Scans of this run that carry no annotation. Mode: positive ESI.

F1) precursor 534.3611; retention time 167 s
strong (>30%): 433.2410 377.1787 376.1757 489.3039 432.2383
medium (5-30%): 375.1723 488.3024 534.3650
weak (<5%): 431.2371 359.2846 426.0304 443.4066

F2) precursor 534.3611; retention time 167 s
strong (>30%): 489.3531 488.4288
medium (5-30%): 433.2996 432.3109
weak (<5%): 487.4309

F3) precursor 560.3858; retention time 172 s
strong (>30%): 515.3073 543.3503 487.2862 551.6999 542.4712 497.3300
medium (5-30%): 361.3395 479.3624 525.3940 548.6100 530.4187 443.5382 516.4292 195.0020 549.2386 552.3469 495.2707 519.3553

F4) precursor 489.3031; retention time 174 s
strong (>30%): 377.1782 376.1753 433.2408
medium (5-30%): 375.1723 432.2374 321.1157 320.1128 489.3061

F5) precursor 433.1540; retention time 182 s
strong (>30%): 377.1764
medium (5-30%): 376.2068 321.0179 416.2904 279.0700 415.2904
weak (<5%): 244.9860 215.1071 223.0653 335.2228 378.1894 375.2322

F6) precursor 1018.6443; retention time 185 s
strong (>30%): 1001.4492 874.1122 974.2968 758.4005 1000.3386 983.8363 956.6821 757.5933 973.6237
medium (5-30%): 649.5186 442.2941 929.6443 318.2542 711.0211 991.6869 804.6538 463.3348 727.3635

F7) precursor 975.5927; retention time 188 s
strong (>30%): 488.3083 487.2466 489.3218 376.1633 375.1518 432.2216 431.2563
medium (5-30%): 433.3229 377.1791 319.0974 320.1018 263.0748
weak (<5%): 321.1187 263.9655

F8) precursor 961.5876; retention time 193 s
strong (>30%): 375.1724 363.1722 431.2345
medium (5-30%): 319.1094 419.2338 307.1097
weak (<5%): 487.2952

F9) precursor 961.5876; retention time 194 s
strong (>30%): 487.2795 375.1252 431.2474 475.3634 363.0782
medium (5-30%): 419.3203 319.0995 879.5418 943.5190
weak (<5%): 307.1150 453.3669 485.9052 531.4509 465.4146 263.0099 701.4768 880.5584 930.6970

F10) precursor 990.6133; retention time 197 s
strong (>30%): 827.0874 843.1011 909.1426
medium (5-30%): 826.1491 908.4891 940.9139 663.2223 679.2016 640.6130 860.4529 745.2960 842.2899 972.4719
weak (<5%): 338.2475 532.4814 810.5259 598.6674 859.6453

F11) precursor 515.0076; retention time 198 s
strong (>30%): 186.9954 268.9986 104.9921

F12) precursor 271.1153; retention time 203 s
strong (>30%): 197.1012
medium (5-30%): 139.0109 253.2279 137.0312 123.0558 113.0923 199.1309 140.0035 171.1429 239.0986 125.0514 254.3107 181.1849 138.0763
weak (<5%): 211.2366 169.0446 215.2086 219.2654

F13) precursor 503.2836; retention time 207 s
strong (>30%): 485.1581 429.3644 415.1971 477.1299
medium (5-30%): 262.8716 486.1739 253.1879 471.1367 281.0427 297.2240 311.2025 373.1975 447.2703 459.3085 249.0880 454.8188 484.0854 221.0422

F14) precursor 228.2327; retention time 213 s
strong (>30%): 211.1312 210.1394 193.2249 102.1281
medium (5-30%): 88.0789 192.1561 164.1953 212.1410 151.1891 169.0078 170.0339 200.2189 74.0300 135.1537 123.1011 141.1013 171.1149
weak (<5%): 197.2495

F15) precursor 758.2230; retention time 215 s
strong (>30%): 281.0515 299.0617 149.0449 341.0183 221.0849 359.0288 225.0423
medium (5-30%): 415.0361 344.9763 355.0700 147.0658 285.0099 326.9684 207.0338 239.0964 396.6770 527.4188 400.9840

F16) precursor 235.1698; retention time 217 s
strong (>30%): 217.2369 179.1559
medium (5-30%): 200.1881 109.0993 135.1022 121.1496 198.9897 177.1223 128.8815 189.1801 162.0791 169.1036
weak (<5%): 130.8928 161.1495 119.1036 140.1791 102.9943 97.1029

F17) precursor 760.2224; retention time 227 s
strong (>30%): 505.1710 281.0181 431.1461 429.1492 504.1099 281.9908
medium (5-30%): 503.1780 743.2454 282.9924 299.0062 702.4050 595.3876 671.5533 430.2303 301.0597 417.1447 360.3081 725.4427

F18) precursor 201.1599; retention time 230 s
strong (>30%): 74.0469 138.0793 156.0762 171.0747
medium (5-30%): 168.1808 184.1069 183.0782 123.1431 101.9932 173.1164 153.1245 145.1128
weak (<5%): 112.1256 100.1183 111.0561 128.0772

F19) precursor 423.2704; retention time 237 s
strong (>30%): 347.2036 405.2253 365.2658
medium (5-30%): 414.7016 210.0404 342.2096 323.1949 215.2065 378.3047 406.2324 291.1989 317.0465 387.4305 267.2133 369.4561 391.3593 360.1551 279.2394

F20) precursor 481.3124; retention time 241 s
strong (>30%): 405.3208 473.0232 423.3907 463.1216
medium (5-30%): 387.3098 397.3436 464.0490 369.2545 465.1381 157.1123 215.1117 306.8356 421.1813 350.2896 371.3538 446.0545 431.5067 295.1555

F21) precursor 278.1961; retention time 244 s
strong (>30%): 215.1048 261.2134 260.1824 243.2567
medium (5-30%): 181.1268 129.1158 204.2266 233.1824 221.1664 121.1612 193.2281 194.2123 123.0541 139.1535 219.2102
weak (<5%): 223.2633 263.2380 135.1717

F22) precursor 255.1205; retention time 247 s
strong (>30%): 195.0716 181.0333 237.1166
medium (5-30%): 122.9509 136.9458 140.1229 197.0584 255.1205 238.2347
weak (<5%): 209.1720 138.0768 219.2273 193.1407 223.1732 177.0968 211.1860 183.1518 212.0505

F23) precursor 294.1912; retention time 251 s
strong (>30%): 276.2198 277.2041 231.0656
medium (5-30%): 259.2177 123.1027 220.1019 170.1154 101.1109 210.2420 181.1321 99.0723 236.2357 121.0598 241.2064 156.0591
weak (<5%): 131.0526 237.2779 278.0334

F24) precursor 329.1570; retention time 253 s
strong (>30%): 255.1184 197.0309
medium (5-30%): 136.9611 183.0275 195.0559 181.0291 269.2075 252.9948 122.9507 311.2210 138.9963 237.2034 211.1869
weak (<5%): 250.9818 239.1673 137.9847 271.1562 165.0324

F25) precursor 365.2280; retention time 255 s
strong (>30%): 174.1491 320.1968
medium (5-30%): 156.1381
weak (<5%): 232.1912

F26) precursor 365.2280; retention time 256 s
strong (>30%): 320.2176 174.1040
medium (5-30%): 347.2303 348.2370
weak (<5%): 319.3289 307.2693 317.2462 175.1147 302.1993 329.2032 304.9939 277.2718 280.8469 321.0492

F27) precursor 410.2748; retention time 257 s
strong (>30%): 347.1564 392.2905 329.2387 313.1548 295.1854 141.0802 122.9843
medium (5-30%): 97.0005 365.3306 393.2550 100.9433 279.0557 113.0427 177.0099 195.0592 115.0819 157.0395 98.9871

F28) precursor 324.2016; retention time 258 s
strong (>30%): 193.0826 267.1207 289.1794 187.1520 183.1213 263.2323

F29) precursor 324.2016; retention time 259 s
strong (>30%): 306.2266 307.2462
medium (5-30%): 193.0443 267.1059 237.2115 251.1405 266.1328 288.2956 289.1757 281.1217 308.2686 267.8991 211.0631 315.1696 195.1439 265.1044 264.2101 212.1029

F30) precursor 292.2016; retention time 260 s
strong (>30%): 275.1472 274.1538 257.1449
medium (5-30%): 170.0872 143.1060 209.1410 239.1942 229.1645 247.1961 210.1833 153.0987
weak (<5%): 168.1288 223.1006 163.0447 156.0414 249.2946 194.0180 173.1438

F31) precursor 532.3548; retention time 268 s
strong (>30%): 375.1721 431.2346 487.2971
medium (5-30%): 532.3559
weak (<5%): 319.1104

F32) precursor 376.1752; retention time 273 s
strong (>30%): 359.2144 320.1475
medium (5-30%): 319.1374 358.3193 313.2628
weak (<5%): 123.0581 264.1630 341.1630 255.2719 169.0625 331.3788 321.1580 279.0912 273.2270 295.2393 195.1728 155.0139 177.1828

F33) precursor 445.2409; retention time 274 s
strong (>30%): 371.1441 253.0964 195.0686 313.1703 429.0924 385.2269 181.0431 311.1554
medium (5-30%): 237.0518 136.9632 239.1293 183.0513 387.3486 427.3065 327.3162 428.2489 297.2712 255.1016

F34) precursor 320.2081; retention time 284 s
strong (>30%): 303.1439 285.2056 302.1326 264.0336
medium (5-30%): 245.1103 263.1105 113.0002 139.0736 185.0341 99.0369 157.0784 227.2237 162.9183 97.1097 284.0680 234.9917 275.2269 257.2686

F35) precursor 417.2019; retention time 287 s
strong (>30%): 417.1961 399.2733 329.2449
medium (5-30%): 372.2892 382.3267 255.1242 319.2770 400.3866 122.9750 311.3116 408.8863 371.4049 269.2672 332.3598 266.1862 136.9831 227.2516 223.2675

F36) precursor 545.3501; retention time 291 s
strong (>30%): 528.3176 527.0624 487.3065 413.3117 371.2149 295.2502 353.2894 297.2235 516.0233 237.0066 196.1039 415.7578
medium (5-30%): 461.1714 484.2964 485.5048 510.4456 534.1740 138.0628

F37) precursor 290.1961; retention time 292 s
strong (>30%): 273.1850
medium (5-30%): 272.2058 255.2239 227.1681 127.0493 245.2208 170.1625 171.1436 237.2008
weak (<5%): 185.1426 231.2668 169.0505 207.1044 248.2168 216.2317 274.1931 167.1329 218.2350

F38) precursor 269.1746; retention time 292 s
strong (>30%): 269.1707 209.1538
medium (5-30%): 165.1637 123.1168 109.1011 251.1632 163.1481 233.1539 128.9535 105.0335 205.1591 196.1335 195.0995 153.0911 139.0754 136.0616 151.1478 137.0653

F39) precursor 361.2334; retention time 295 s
strong (>30%): 343.2982 316.0048
medium (5-30%): 344.1923 253.2520 326.3879 298.2344 317.0986 127.1327 125.0600 203.0901 247.1065 305.1636 319.1231 137.0496 293.1084 252.1041 185.0939 300.9407

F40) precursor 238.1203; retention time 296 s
strong (>30%): 156.0717
medium (5-30%): 180.0402 221.1240 220.2236 203.1117
weak (<5%): 202.0852

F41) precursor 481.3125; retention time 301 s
strong (>30%): 405.2208 423.2888
medium (5-30%): 387.3080 369.2112 463.3449 157.1267 421.2453 181.1370 215.1544 123.0012 371.1970 422.2191 386.2554 353.2774
weak (<5%): 295.1827 464.1556 217.1067 312.2224

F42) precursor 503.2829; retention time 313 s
strong (>30%): 503.2786 311.1833 253.1410
medium (5-30%): 195.0992 429.2452 443.2977 369.2246 371.2084 181.0836 239.1249 297.1671 355.2069 197.1145
weak (<5%): 140.0809 383.2419 137.0574 139.0730 313.1594

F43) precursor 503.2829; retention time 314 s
strong (>30%): 429.2950 253.1455 311.1475 371.2159 443.3087 195.0060 369.3316
medium (5-30%): 255.0894 181.0251 485.3005 365.3180 297.1739 383.2834 445.3331 137.0001 239.0681 313.2640 325.2885

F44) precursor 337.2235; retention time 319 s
strong (>30%): 292.2022

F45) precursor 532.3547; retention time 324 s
strong (>30%): 375.1720 431.2344 487.2974
medium (5-30%): 532.3571
weak (<5%): 319.1086

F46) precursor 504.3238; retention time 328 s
strong (>30%): 376.1761 432.2376 375.1720
medium (5-30%): 488.3057 104.0029 184.9465 206.0910 209.0162 159.1507 217.1080 197.1205

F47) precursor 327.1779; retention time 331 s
strong (>30%): 250.9189 253.0825 195.0021 309.3178 267.1143
medium (5-30%): 177.0558 235.0789 239.0746 221.1172 123.0819 295.1889 174.9487 217.1559 197.1190 181.1934 211.2050 282.1502 136.9760

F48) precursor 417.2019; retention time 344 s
strong (>30%): 399.3930 357.4384
medium (5-30%): 409.3380 400.3036 311.6672 332.3370 333.1411 372.8637 361.3277 329.2752 365.3029 371.8568 290.3138 385.2509 299.1804 319.2010 335.1548 247.1265

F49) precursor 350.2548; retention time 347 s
strong (>30%): 292.2950 332.2629
medium (5-30%): 305.3758 333.3356 308.2142 314.2444 250.0357 220.1919 123.1005 320.2182 304.0015 269.0971 318.3704 194.1442 276.3397 323.2564 319.3073 266.1828

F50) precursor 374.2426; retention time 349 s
strong (>30%): 319.1047
medium (5-30%): 356.3313 329.2577 311.2251 291.1411 357.2436 292.2098 263.0188 293.2235
weak (<5%): 339.3618 271.1506 253.2114 123.0947 251.0770 272.9184 199.1061 285.1090 330.2885

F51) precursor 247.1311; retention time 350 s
strong (>30%): 229.1278 219.1760
medium (5-30%): 149.0630 201.1815 189.1462 205.1516 187.1695 150.9685 220.1705 191.0938 134.9724 125.0765 177.1108 203.1612 124.0614 137.0221 211.1333 163.1776

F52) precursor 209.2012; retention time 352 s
strong (>30%): 191.1289 123.0589 149.0189
medium (5-30%): 163.2089 135.0493 151.1376 153.0111 181.1099 173.0845 167.1634 113.1154
weak (<5%): 165.1998 95.0880 109.1322 177.1832 87.0991 139.1561

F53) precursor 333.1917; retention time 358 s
strong (>30%): 315.1933 333.1869
medium (5-30%): 316.1768 249.1306 251.2293
weak (<5%): 287.2731 273.1461 293.2327 219.1718 269.2153

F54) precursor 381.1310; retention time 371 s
strong (>30%): 363.2707 336.2249 364.2807
medium (5-30%): 225.1471 346.3327 350.2489 249.9657 321.1873 293.1522 194.0410 323.2159 264.2038 334.3121 239.1525 251.0892 236.0833 253.2278 335.3644

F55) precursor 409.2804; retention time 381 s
strong (>30%): 392.2742
medium (5-30%): 391.4043 364.2571
weak (<5%): 349.2694 293.2504

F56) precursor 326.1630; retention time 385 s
strong (>30%): 308.2327 309.2019 250.9692 281.1664
medium (5-30%): 290.2468 219.0511 243.0893 291.2564 298.2476 294.3668 268.2233 265.8459 170.1863 311.2712 226.1606 181.1148
weak (<5%): 244.0627 175.0636

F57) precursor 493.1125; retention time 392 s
strong (>30%): 393.2780 392.3312 476.3640 475.3315 394.3115 435.4112 292.2847
medium (5-30%): 407.8760 474.6560 293.3402 267.1924 433.1459 381.1688 449.3219 463.7091 405.2631 379.3535 467.3745

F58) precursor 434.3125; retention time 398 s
strong (>30%): 333.3511 376.2877 389.2168 416.3182 322.9893
medium (5-30%): 417.2564 324.9835 392.2533 292.3054 320.9725 320.1786 332.4117 322.0327 371.3673 381.3385 374.2064 390.1367 375.2330

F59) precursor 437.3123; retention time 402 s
strong (>30%): 392.2965
medium (5-30%): 419.2885 420.3245 379.2315 391.3755 292.1943 378.3330
weak (<5%): 428.7202 324.9471 363.1254 405.4641 340.1716 377.3362 337.2158 233.2093 336.2632 393.3638 364.1484

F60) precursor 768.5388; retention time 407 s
strong (>30%): 751.5373 744.4634 398.3366 711.6158 724.8187 404.2764 548.6548 733.2233 736.3486 683.5490 393.2983 528.1792 408.4524 489.5363
medium (5-30%): 503.0837 706.4606 338.2027 310.2485

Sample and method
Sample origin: Homo sapiens
Instrument: LTQ Orbitrap Velos
Sample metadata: method: lipidomics, positive mode; material: Calu-3 2B4 cells; treatment: icMERS-CoV infection; time: 12 hours
Dataset: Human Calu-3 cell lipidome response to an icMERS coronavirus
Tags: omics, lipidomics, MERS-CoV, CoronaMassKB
